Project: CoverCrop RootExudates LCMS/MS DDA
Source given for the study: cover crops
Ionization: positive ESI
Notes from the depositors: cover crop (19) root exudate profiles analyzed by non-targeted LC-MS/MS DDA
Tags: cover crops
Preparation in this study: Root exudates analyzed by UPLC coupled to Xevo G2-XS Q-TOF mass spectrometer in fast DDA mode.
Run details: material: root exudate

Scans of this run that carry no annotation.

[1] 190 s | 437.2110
[126.1350,8.6];[130.1055,15.1];[134.0765,11.4];[144.1088,9.2]
[149.0924,8.0];[156.0907,11.4];[168.1057,12.3];[169.1026,10.5]
[184.1392,8.3];[227.1721,12.9];[265.0752,12.0];[276.1655,8.3]
[277.1956,10.2];[280.1646,100.0];[280.1768,42.4];[281.1386,10.4]
[281.1488,22.9];[286.0664,10.2];[292.1660,60.1];[292.1801,22.2]
[293.1572,51.1];[309.1847,9.2];[321.0777,8.3];[342.9372,25.0]
[351.1545,8.6];[354.9778,9.2];[365.1930,10.2];[391.1961,9.2]
[393.2796,22.5];[393.2967,8.6];[394.2398,8.3];[395.1841,8.6]
[396.2791,9.2];[397.1047,11.7];[419.2384,12.0];[420.2492,8.0]

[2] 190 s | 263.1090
[70.0625,12.3];[84.0468,20.6];[98.0777,18.5];[102.0594,10.6]
[103.0593,16.8];[109.0204,11.0];[120.0751,35.1];[120.0834,100.0]
[120.0933,18.5];[126.0193,9.6];[130.0499,17.5];[131.0601,12.3]
[134.0782,13.0];[135.0571,13.8];[135.0852,14.1];[147.0786,8.6]
[149.0249,18.9];[150.0922,8.6];[157.0843,18.2];[158.0628,37.0]
[161.1203,9.6];[163.0513,8.6];[164.0417,9.3];[165.0547,14.1]
[166.0835,15.8];[172.0766,13.7];[173.0249,15.8];[189.0595,23.3]
[190.0601,9.4];[193.0296,8.6];[204.1503,9.3];[206.0454,10.6]
[208.1124,10.3];[211.1080,13.4];[223.0593,9.6];[248.0869,8.9]

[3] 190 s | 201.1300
[55.0567,18.7];[67.0524,7.1];[73.0331,9.7];[83.0853,19.9]
[83.0889,7.6];[91.0153,5.4];[96.0860,9.7];[100.1144,19.7]
[101.0715,5.4];[102.0323,5.4];[102.0573,29.7];[104.0514,5.7]
[108.0460,5.7];[112.1138,100.0];[112.9907,11.4];[113.1141,6.0]
[116.0514,10.6];[116.9730,5.7];[120.0875,6.6];[123.0062,6.6]
[124.9473,8.6];[128.0498,6.9];[128.0558,16.0];[131.0636,18.9]
[133.0281,6.9];[140.1466,7.7];[143.0738,13.4];[145.0750,7.1]
[149.0247,15.1];[155.0499,8.9];[156.0099,10.3];[174.1046,6.6]
[175.0334,15.4];[183.0474,10.3];[183.0893,5.7];[184.1429,5.7]

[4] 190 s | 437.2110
[97.0680,23.9];[105.0354,14.2];[112.1116,21.6];[115.0474,18.8]
[120.0869,85.8];[139.0615,23.3];[148.0676,30.7];[150.0601,15.3]
[159.0965,25.0];[167.1088,15.3];[177.0236,14.8];[219.1484,15.9]
[223.1421,15.9];[260.1610,27.9];[264.2201,17.1];[275.1064,15.9]
[277.1048,15.3];[280.1609,21.0];[281.1447,79.0];[281.1675,32.4]
[292.1593,46.7];[292.1704,46.4];[295.1761,20.5];[301.0037,14.8]
[313.0384,16.5];[338.1193,21.6];[345.0631,25.0];[346.0141,15.3]
[355.1557,17.6];[362.0887,15.9];[378.2355,17.1];[391.1908,15.9]
[391.2061,19.4];[419.1851,27.9];[420.2117,25.7];[437.2079,100.0]

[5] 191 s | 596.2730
[109.0669,11.1];[144.0733,14.7];[178.1283,24.2];[222.1440,34.9]
[226.1473,11.5];[235.0803,17.9];[240.1482,23.8];[240.1638,81.9]
[255.1098,21.8];[258.1723,28.3];[276.1820,13.4];[276.1902,23.8]
[282.1505,11.5];[285.0364,11.9];[309.0228,11.1];[325.0616,12.7]
[377.2299,18.3];[380.1200,16.7];[385.1748,11.9];[402.2204,38.1]
[420.2245,27.8];[448.1270,14.3];[458.1330,11.9];[496.1938,11.5]
[496.2127,11.5];[499.1868,11.5];[505.9507,11.5];[544.2261,13.9]
[552.2101,17.1];[552.7496,13.1];[554.2048,11.5];[566.6854,14.7]
[578.2852,100.0];[579.2777,17.1];[579.4299,12.3];[580.2407,20.2]

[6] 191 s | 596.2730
[178.1313,18.4];[187.0595,14.3];[222.1507,70.0];[226.1421,26.6]
[235.1490,11.0];[240.1557,22.8];[244.1583,15.6];[246.1418,19.4]
[258.1717,100.0];[279.1321,17.3];[292.1771,11.4];[355.0750,11.8]
[369.1417,22.8];[374.2271,14.8];[384.2154,11.4];[399.1223,14.3]
[419.0741,11.0];[420.2242,17.3];[423.1642,35.9];[436.1864,18.6]
[467.2254,11.4];[477.2386,12.7];[478.2238,13.1];[490.2077,13.9]
[496.1527,11.0];[504.1092,15.6];[530.6873,25.3];[533.1953,11.0]
[553.1790,15.2];[553.2233,22.8];[560.1535,11.4];[564.2987,13.1]
[578.2729,42.6];[578.2965,17.3];[579.2899,26.7];[579.3215,18.1]

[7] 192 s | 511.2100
[110.0671,68.5];[112.0845,57.4];[112.1132,42.6];[118.0861,50.0]
[155.0854,40.7];[168.1410,46.3];[184.1024,55.5];[185.0241,48.1]
[237.0123,57.4];[244.1518,46.3];[267.1163,42.6];[297.0383,46.3]
[305.0802,66.6];[317.0813,85.2];[318.0999,64.8];[318.1670,40.7]
[322.0280,46.3];[323.1844,90.7];[333.1517,50.0];[338.0815,72.2]
[369.2180,46.3];[381.1849,68.5];[404.1855,63.0];[409.0877,44.5]
[411.9333,44.5];[412.7952,75.9];[413.1708,44.5];[449.1204,44.5]
[453.2568,53.7];[467.2611,57.4];[468.2152,51.8];[483.3360,46.3]
[493.1925,55.5];[493.2876,50.0];[494.1855,100.0];[494.2678,61.1]

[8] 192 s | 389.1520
[83.0522,37.5];[91.0573,36.4];[112.1103,40.9];[120.0871,37.5]
[148.0311,37.5];[149.0285,94.4];[151.0667,34.1];[155.9942,46.6]
[156.0038,42.0];[181.0733,63.7];[182.0353,37.5];[182.1252,37.5]
[191.8443,39.8];[205.0985,100.0];[211.0855,55.7];[229.0997,39.8]
[237.1441,34.1];[255.1284,40.9];[259.0214,35.2];[263.9793,55.7]
[273.1030,47.7];[285.0640,34.1];[286.0725,54.6];[291.1440,34.1]
[292.1651,35.2];[312.1163,36.4];[313.1329,43.2];[317.0995,70.5]
[318.0094,37.5];[327.1388,63.3];[327.1504,41.3];[346.1333,37.5]
[349.1916,62.5];[354.2028,62.5];[354.2369,34.1];[372.1562,64.8]

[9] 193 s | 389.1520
[91.0628,82.4];[95.0563,17.6];[103.0564,16.9];[107.0531,35.9]
[108.0897,21.8];[129.1026,17.6];[142.1178,18.3];[149.0187,16.9]
[155.0703,17.6];[163.0287,57.8];[178.0571,31.7];[185.0464,28.9]
[197.0488,21.8];[198.0852,18.3];[199.0997,18.3];[215.1016,23.2]
[241.1162,24.7];[242.1593,20.4];[243.1337,17.6];[244.1684,17.6]
[245.1043,28.9];[259.2579,23.9];[262.0138,17.6];[263.1837,26.8]
[283.0811,18.3];[308.0937,19.0];[312.1240,18.3];[312.1638,17.6]
[312.1834,30.3];[325.0664,17.6];[327.1417,100.0];[337.0861,17.6]
[343.0284,21.8];[344.1769,19.7];[372.1611,48.6];[373.0563,26.1]

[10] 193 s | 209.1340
[79.0561,3.0];[81.0701,3.3];[82.0285,4.2];[82.0743,3.7]
[82.9997,6.0];[83.0823,3.0];[84.0884,4.7];[84.9637,4.3]
[86.9695,3.1];[91.0552,6.4];[100.0855,6.0];[103.0546,8.3]
[104.9675,7.2];[109.0773,100.0];[110.0582,3.4];[117.0760,3.3]
[121.0130,3.1];[124.1125,3.9];[126.9524,3.1];[127.0508,9.6]
[127.0619,6.0];[127.0896,43.1];[128.0322,6.6];[128.0901,3.0]
[134.0415,6.0];[135.0530,4.6];[138.0304,3.1];[139.1143,7.9]
[145.0318,3.7];[164.0199,9.7];[167.0932,6.1];[177.0054,3.3]
[182.1586,6.6];[192.0295,10.2];[192.0878,3.3];[193.0912,4.2]

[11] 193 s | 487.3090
[98.0357,36.4];[107.0500,30.9];[114.0928,42.7];[138.0542,31.8]
[173.0254,38.2];[174.0637,28.2];[179.0336,47.2];[191.0888,26.4]
[224.1257,34.5];[226.1463,24.5];[229.1260,34.5];[229.2042,33.6]
[238.0849,25.5];[240.1246,28.2];[246.1401,37.3];[268.1474,48.1]
[271.0951,24.5];[277.2135,55.4];[311.1512,32.7];[326.1473,30.0]
[326.2290,24.5];[327.1314,38.2];[338.2386,26.4];[350.1009,29.1]
[356.2486,61.8];[364.9693,30.9];[367.1252,28.2];[367.1676,33.6]
[370.1064,24.5];[371.1991,41.8];[373.1297,24.5];[408.0929,30.0]
[413.1406,27.3];[458.2883,30.0];[469.3550,100.0];[470.3450,87.4]

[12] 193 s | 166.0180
[81.0644,3.4];[83.9316,5.6];[84.9347,3.2];[84.9593,100.0]
[84.9651,33.9];[91.0554,8.3];[92.0519,5.2];[95.0362,6.6]
[97.0300,4.2];[97.0766,4.5];[103.0564,4.2];[104.0564,16.0]
[105.0269,3.4];[106.0637,3.7];[107.0397,5.2];[107.0562,3.4]
[107.0609,3.2];[108.0438,3.7];[110.0510,3.9];[110.0661,6.6]
[111.0292,4.2];[113.0405,3.4];[116.9817,3.4];[119.0062,6.6]
[120.0479,5.2];[120.0835,3.2];[121.0162,3.4];[124.0892,3.9]
[125.0252,5.2];[133.0748,5.2];[139.0406,4.9];[139.0487,6.9]
[139.0630,7.8];[140.0506,25.3];[146.0642,3.2];[148.0690,3.5]

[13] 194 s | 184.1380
[65.0366,5.5];[84.9606,52.3];[89.0370,6.1];[90.0267,7.8]
[91.0577,7.2];[95.0478,5.8];[98.9571,6.6];[105.0704,22.5]
[110.0373,5.2];[113.0428,8.4];[115.0524,8.7];[119.0620,8.4]
[121.0026,14.5];[121.0392,7.2];[122.0653,6.1];[124.8943,5.2]
[125.0612,17.1];[127.0554,16.2];[128.0600,26.3];[128.0663,5.8]
[130.0694,5.5];[138.0310,6.1];[138.1019,7.2];[140.0483,100.0]
[140.0604,23.4];[141.0700,8.4];[142.0558,5.2];[142.0835,5.5]
[143.0864,6.4];[144.0775,5.8];[145.0744,8.7];[152.0431,6.1]
[157.0805,6.4];[167.0584,78.5];[167.0664,20.3];[167.0874,6.1]

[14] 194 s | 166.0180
[65.0366,3.5];[65.0413,6.9];[67.0598,7.1];[67.9385,4.6]
[78.0330,4.7];[78.0376,4.1];[84.9595,100.0];[84.9674,25.6]
[90.0469,6.0];[93.0648,6.0];[94.0264,5.1];[95.0247,4.2]
[95.0358,13.5];[96.0746,3.5];[103.0577,5.1];[106.0751,6.7]
[107.0334,3.5];[107.0736,3.8];[110.0581,11.7];[120.0431,4.7]
[120.0488,6.9];[123.0408,4.9];[124.0557,4.7];[125.9603,5.1]
[135.0966,3.5];[139.0534,13.7];[140.0471,7.5];[147.9985,3.3]
[151.0196,6.8];[151.0273,4.1];[152.0279,3.3]

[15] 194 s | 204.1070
[78.9886,8.0];[81.0547,7.0];[86.0516,10.7];[93.0254,11.0]
[99.9711,11.0];[103.0589,7.6];[105.0779,19.0];[115.0563,11.6]
[117.0813,7.3];[120.0797,14.7];[121.0875,7.3];[131.0529,18.7]
[133.0870,18.4];[134.0625,7.3];[134.1043,15.0];[144.0808,8.6]
[145.0719,10.7];[145.0891,9.2];[146.0659,7.0];[152.0482,17.1]
[158.0946,14.1];[159.0561,28.1];[160.1128,74.9];[161.1140,26.5]
[161.1233,100.0];[162.1257,59.0];[165.0309,7.3];[176.1013,24.0]
[176.1092,31.7];[176.1149,13.1];[177.0728,8.3];[178.0751,8.0]
[186.1107,8.6];[186.1237,16.2];[186.1354,11.0];[190.7942,7.3]

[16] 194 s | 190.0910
[65.0398,10.4];[91.0555,22.7];[92.0564,22.3];[97.9973,14.2]
[105.0381,14.6];[107.0483,25.4];[107.0839,20.0];[109.0830,11.5]
[110.0640,20.0];[113.9962,16.2];[116.0458,15.8];[117.0662,20.0]
[118.0669,10.8];[120.0770,34.2];[120.0859,15.9];[120.0922,12.3]
[121.0755,10.8];[129.0720,16.5];[130.0805,15.0];[132.0821,27.7]
[135.0934,20.0];[144.0538,19.6];[146.0954,93.6];[147.0785,13.9]
[147.0976,33.6];[147.1053,37.7];[147.1143,23.9];[148.1037,38.5]
[148.1124,100.0];[148.1221,43.7];[150.0637,15.4];[161.1116,18.9]
[162.0613,20.4];[162.0891,54.2];[162.0974,45.0];[174.0963,25.4]

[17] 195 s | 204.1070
[72.0454,11.4];[80.0619,6.2];[91.0567,20.4];[93.0634,10.9]
[94.9956,12.4];[101.0146,10.2];[115.0570,12.5];[118.0269,12.2]
[120.0910,6.7];[121.0937,18.1];[126.0568,7.7];[129.0741,8.2]
[131.9908,6.2];[132.0823,11.2];[133.0329,7.0];[133.0707,8.0]
[133.0973,8.5];[137.1021,10.9];[138.0501,9.7];[145.0714,8.0]
[146.0966,23.4];[147.1046,9.2];[158.1012,8.2];[160.1037,10.1]
[160.1115,40.6];[161.1202,100.0];[162.1222,9.9];[162.1320,60.3]
[163.1322,11.4];[164.0347,7.7];[176.0629,6.3];[176.1012,10.2]
[176.1079,42.6];[177.1183,18.7];[186.1338,10.2];[189.1376,8.2]

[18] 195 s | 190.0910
[77.0411,13.0];[89.0407,23.3];[91.0538,12.3];[106.0729,15.9]
[107.0423,16.5];[112.9558,9.2];[117.0366,11.0];[118.0667,11.9]
[120.0781,21.6];[120.0854,54.3];[121.0842,21.1];[121.0962,12.3]
[123.9780,15.6];[130.0682,11.9];[131.0842,17.5];[132.0763,18.7]
[133.0167,11.3];[134.0686,10.7];[135.0418,28.5];[135.0904,9.5]
[144.0821,9.2];[146.0879,17.7];[146.0995,100.0];[147.1047,92.0]
[147.1120,32.0];[148.1127,93.1];[149.1226,14.2];[150.0523,19.9]
[162.0914,85.7];[162.1022,20.5];[163.0583,13.8];[165.0632,19.5]
[172.0431,11.9];[172.0793,9.2];[172.1121,12.9];[173.0980,9.5]

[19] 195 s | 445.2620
[72.0830,80.3];[86.1040,65.0];[113.0946,45.9];[124.1240,45.9]
[128.0438,45.9];[131.0455,48.4];[173.1337,89.2];[217.1324,56.1]
[221.9903,44.6];[226.1293,44.6];[226.9298,85.4];[234.1073,58.7]
[251.1528,42.1];[256.0188,57.4];[265.1455,61.2];[271.1578,57.4]
[276.1575,68.8];[282.1768,65.0];[285.1515,84.8];[288.1671,76.5]
[305.2019,44.6];[310.0721,67.5];[314.1905,61.2];[327.0902,67.5]
[331.0890,51.0];[355.2472,98.2];[356.2280,100.0];[356.2413,63.2]
[359.1588,67.5];[373.2691,45.9];[374.2361,66.3];[374.2543,75.1]
[399.1668,54.8];[409.2750,65.0];[427.1834,56.1];[441.2052,43.4]

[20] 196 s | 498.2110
[91.0423,6.4];[101.0223,5.9];[140.0801,7.6];[148.0764,5.1]
[160.0824,9.2];[173.0786,5.5];[186.0868,5.7];[194.0834,5.9]
[218.1517,9.8];[236.1684,11.0];[244.1728,6.5];[246.0119,6.6]
[246.1467,5.5];[248.1662,69.6];[249.1689,9.6];[262.1795,6.5]
[273.1927,5.5];[276.1609,100.0];[277.1625,25.4];[277.1746,10.8]
[278.1708,14.1];[278.1841,16.1];[279.1783,10.0];[290.1933,11.2]
[302.1686,10.6];[302.1836,23.9];[303.1819,10.7];[308.2011,5.2]
[318.1717,12.9];[320.1827,11.1];[336.1827,46.6];[337.1444,7.1]
[371.0229,5.2];[380.1271,6.6];[438.2141,11.0];[480.1951,7.5]

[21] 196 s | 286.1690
[79.0545,8.5];[94.0673,9.7];[95.0845,9.5];[96.0815,8.1]
[96.0867,7.9];[97.0693,22.0];[105.0683,9.3];[109.0210,8.1]
[112.1130,9.9];[122.0915,19.8];[123.0788,15.3];[124.1128,10.7]
[130.0683,8.1];[130.9826,8.3];[140.1054,33.3];[140.1162,14.4]
[141.0973,9.9];[145.0077,7.7];[149.0245,49.4];[150.0889,9.1]
[150.0996,8.7];[152.0728,8.5];[158.1114,17.9];[158.1203,100.0]
[158.1299,14.7];[159.1166,8.9];[159.1252,13.3];[170.0812,8.5]
[171.0796,8.3];[178.0618,12.7];[183.0701,8.1];[186.1102,19.6]
[203.0830,10.3];[204.1271,23.5];[240.0832,12.8];[268.1340,8.7]

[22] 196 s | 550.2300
[108.0831,2.7];[109.0370,4.6];[129.1109,3.6];[184.0918,2.8]
[190.1234,5.8];[207.0637,4.0];[240.1620,2.7];[249.1777,3.2]
[281.0837,2.4];[313.1157,2.4];[341.1907,3.6];[344.1833,3.4]
[349.1872,3.4];[352.1154,3.3];[370.1816,2.8];[386.2107,5.2]
[388.2228,4.0];[389.2392,2.7];[408.2030,6.6];[418.1872,3.9]
[421.2373,3.1];[428.1406,2.8];[433.2320,4.4];[506.7229,2.6]
[507.1459,17.9];[514.2206,5.9];[514.2411,7.6];[515.2278,12.2]
[515.2533,15.5];[516.1578,3.2];[527.0684,2.7];[532.2426,100.0]
[533.1993,3.4];[533.2397,22.2];[533.2699,3.5];[550.2371,24.5]

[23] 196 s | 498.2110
[132.0855,17.1];[143.0566,10.0];[192.1036,9.8];[196.0654,9.1]
[200.1290,6.8];[206.0770,7.1];[206.1534,10.7];[220.1026,12.4]
[241.1626,9.1];[242.1952,13.9];[248.1649,36.8];[254.1520,11.3]
[254.1697,7.0];[270.1535,10.5];[276.0219,8.1];[276.1529,41.4]
[276.1635,100.0];[277.1655,34.3];[277.1793,17.4];[278.1705,20.8]
[288.1706,7.8];[297.0135,12.2];[299.0992,6.8];[302.1790,18.9]
[313.1219,10.5];[318.1666,14.4];[320.1880,13.9];[321.1886,7.8]
[336.1830,26.2];[337.1716,6.4];[386.1268,7.9];[401.2541,7.3]
[418.1447,9.3];[426.2277,8.8];[452.1872,7.9];[483.8306,11.2]

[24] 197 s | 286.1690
[55.0547,9.3];[67.0558,8.7];[81.0774,8.9];[91.0564,8.7]
[95.0844,27.1];[99.0848,7.9];[112.0863,8.7];[112.1149,22.5]
[116.0777,10.3];[121.0275,9.1];[122.0934,8.0];[122.1005,19.3]
[123.0769,8.5];[123.0827,11.0];[140.1090,45.9];[149.0261,62.5]
[151.0839,9.0];[151.0919,12.2];[158.1168,100.0];[158.1236,35.7]
[159.1179,9.7];[169.0871,18.2];[170.1104,8.5];[186.1115,8.5]
[186.1221,13.6];[195.9852,10.7];[196.1043,11.9];[204.0227,8.1]
[204.1270,30.4];[204.9892,8.1];[207.0800,14.5];[214.1226,9.3]
[223.0990,8.3];[254.1398,8.5];[268.2040,20.2];[269.0631,8.3]

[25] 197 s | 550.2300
[108.0410,3.6];[110.0599,2.7];[120.0793,2.8];[176.0827,3.1]
[178.1190,3.0];[190.1273,7.7];[194.1206,4.6];[203.0350,5.2]
[223.1331,5.5];[241.2158,3.9];[245.1434,3.7];[295.1663,3.7]
[307.1719,2.9];[325.0329,2.9];[327.1526,4.7];[344.1185,3.5]
[357.0624,2.8];[369.1293,4.3];[372.3414,4.0];[374.1292,3.9]
[403.2015,3.4];[429.1577,4.0];[462.2003,3.2];[495.7648,2.8]
[507.3813,8.6];[508.3151,2.8];[514.2254,28.1];[514.2421,11.0]
[515.2445,2.9];[525.3801,2.9];[532.2421,100.0];[532.2720,17.4]
[533.2333,15.0];[533.2593,13.3];[541.8285,5.3];[550.2272,33.0]

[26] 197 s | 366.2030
[89.0646,47.7];[112.1097,50.1];[126.0971,39.4];[152.0754,54.8]
[153.0333,44.1];[154.1254,51.2];[159.0555,70.3];[177.0618,37.0]
[178.0621,50.1];[179.1224,38.1];[193.1403,39.4];[198.0452,70.3]
[198.9684,41.7];[202.1225,34.6];[209.0011,34.6];[210.1652,39.4]
[216.0378,62.0];[231.1106,56.0];[239.1314,64.8];[239.1411,81.9]
[242.9568,54.8];[243.0462,51.2];[254.0567,64.4];[266.0930,35.8]
[266.1878,39.4];[269.1183,34.6];[274.0375,38.1];[279.9804,52.5]
[281.0392,73.9];[284.1105,100.0];[284.1237,35.9];[286.0736,35.8]
[306.2279,41.7];[330.1317,35.8];[348.2164,37.0];[349.1705,72.7]

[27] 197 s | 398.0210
[112.0824,6.1];[137.0675,8.1];[142.0953,9.5];[154.0232,7.9]
[164.0716,6.9];[166.0630,6.3];[172.0765,7.1];[196.0753,8.5]
[196.1863,12.5];[199.1509,8.7];[200.0669,6.9];[208.1476,7.5]
[235.1372,7.7];[238.1118,6.3];[247.0866,10.5];[263.0444,6.5]
[271.0739,6.3];[273.0457,8.1];[274.9996,8.1];[282.1129,12.1]
[286.0399,7.7];[293.0787,6.7];[312.0180,14.9];[313.0279,22.9]
[322.1266,6.9];[329.0231,7.7];[337.1720,7.6];[341.1335,10.3]
[355.1347,7.5];[356.1657,11.1];[357.0191,100.0];[358.0160,7.9]
[380.1147,10.5];[380.1852,6.7];[381.1338,16.3];[381.1584,7.7]

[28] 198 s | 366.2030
[86.0978,39.7];[90.0916,32.4];[103.0419,25.0];[109.0259,22.8]
[125.0608,36.8];[126.0612,100.0];[133.0819,25.0];[136.0825,44.8]
[137.1183,24.3];[186.0768,19.8];[192.0613,48.5];[216.9805,29.4]
[222.1024,20.6];[227.0111,20.6];[237.0595,24.3];[239.1382,23.5]
[242.9579,64.7];[263.0615,21.3];[269.1143,39.0];[284.0779,20.6]
[284.1182,31.6];[285.0414,27.9];[290.1381,24.3];[291.1614,22.8]
[306.1761,23.5];[308.0809,41.2];[321.0211,22.8];[324.0860,27.9]
[325.0385,42.6];[338.1882,22.8];[348.1051,22.1];[348.1550,22.8]
[348.1693,35.3];[348.2193,27.9];[349.1897,37.5];[351.1709,25.0]

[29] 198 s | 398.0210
[80.0540,9.1];[115.0922,14.9];[131.0716,7.9];[140.0621,8.0]
[152.1252,7.7];[153.0812,8.8];[159.0904,8.4];[168.9290,8.8]
[173.0913,11.2];[181.9811,15.1];[189.0899,7.9];[207.0676,8.4]
[208.1120,10.0];[210.0968,8.4];[224.0760,11.6];[240.0430,13.3]
[241.0484,12.6];[248.1568,10.5];[255.0628,6.8];[257.1461,14.0]
[263.1592,7.0];[278.1186,9.1];[281.0181,11.4];[297.9274,8.8]
[302.8696,19.1];[311.0066,8.6];[314.0216,11.4];[344.2451,7.0]
[348.1701,8.8];[352.1664,7.2];[357.0136,30.4];[357.0269,100.0]
[358.0196,25.8];[380.1375,10.7];[381.2169,14.0];[381.2421,10.2]

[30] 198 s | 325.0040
[114.0909,17.9];[121.0338,16.6];[130.0781,33.6];[141.0101,14.5]
[141.0508,33.2];[147.0200,21.3];[149.9751,17.4];[151.1262,18.3]
[153.0725,27.6];[158.0988,17.0];[171.1229,14.0];[182.1162,20.8]
[191.0885,19.1];[192.0140,14.5];[198.9697,46.1];[210.0960,31.5]
[210.1046,20.2];[211.0949,19.6];[220.0930,15.7];[221.0828,18.4]
[221.0927,22.5];[222.1181,19.6];[224.9442,16.2];[226.1274,31.6]
[235.0638,17.0];[237.1454,15.7];[242.1140,30.6];[242.1266,77.3]
[242.9369,18.3];[242.9608,100.0];[257.0085,15.3];[268.0959,15.1]
[271.1562,16.6];[278.1506,40.0];[298.0847,19.6];[309.2088,16.6]
